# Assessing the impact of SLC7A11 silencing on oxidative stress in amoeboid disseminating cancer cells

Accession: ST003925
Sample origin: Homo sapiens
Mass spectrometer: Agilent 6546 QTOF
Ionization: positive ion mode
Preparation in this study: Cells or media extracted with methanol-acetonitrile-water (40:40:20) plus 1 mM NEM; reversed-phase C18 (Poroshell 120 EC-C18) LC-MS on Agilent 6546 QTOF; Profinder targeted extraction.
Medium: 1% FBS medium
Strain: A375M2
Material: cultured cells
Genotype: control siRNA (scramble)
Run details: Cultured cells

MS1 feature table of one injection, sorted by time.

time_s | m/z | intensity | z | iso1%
1183 | 941.646 | 4.3e3 | - | -
1183 | 449.358 | 3.4e3 | - | -
1184 | 353.227 | 3.6e3 | - | -
1184 | 135.116 | 3.4e3 | - | -
1185 | 755.534 | 4.3e3 | - | -
1185 | 1068.863 | 3.6e3 | - | -
1186 | 313.312 | 5.6e3 | - | -
1186 | 395.239 | 4.9e3 | - | -
1186 | 457.364 | 4.0e3 | - | -
1186 | 350.210 | 3.7e3 | - | -
1186 | 379.277 | 3.4e3 | - | -
1187 | 569.311 | 5.0e3 | - | -
1187 | 425.230 | 4.4e3 | - | -
1187 | 628.496 | 3.9e3 | - | -
1188 | 535.449 | 5.4e3 | - | -
1188 | 1199.832 | 4.9e3 | - | -
1188 | 696.634 | 4.8e3 | - | -
1188 | 560.520 | 3.5e3 | - | -
1189 | 195.173 | 6.5e3 | - | -
1189 | 262.142 | 6.5e3 | - | -
1189 | 569.413 | 5.9e3 | - | -
1189 | 315.175 | 5.2e3 | - | -
1189 | 413.341 | 4.6e3 | - | -
1189 | 250.177 | 4.0e3 | - | -
1189 | 312.171 | 4.0e3 | - | -
1189 | 433.291 | 3.7e3 | - | -
1189 | 828.546 | 3.5e3 | - | -
1189 | 673.524 | 3.2e3 | - | -
1190 | 1099.781 | 5.5e3 | - | -
1190 | 540.423 | 4.1e3 | - | -
1190 | 665.449 | 3.5e3 | - | -
1191 | 261.183 | 6.9e3 | - | -
1191 | 571.486 | 6.6e3 | - | -
1191 | 279.230 | 4.0e3 | - | -
1192 | 413.286 | 5.5e3 | - | -
1192 | 375.249 | 4.4e3 | - | -
1192 | 357.276 | 4.3e3 | - | -
1192 | 333.179 | 4.0e3 | - | -
1192 | 651.406 | 3.6e3 | - | -
1193 | 584.367 | 3.6e3 | - | -
1193 | 415.301 | 3.4e3 | - | -
1195 | 567.430 | 5.4e3 | - | -
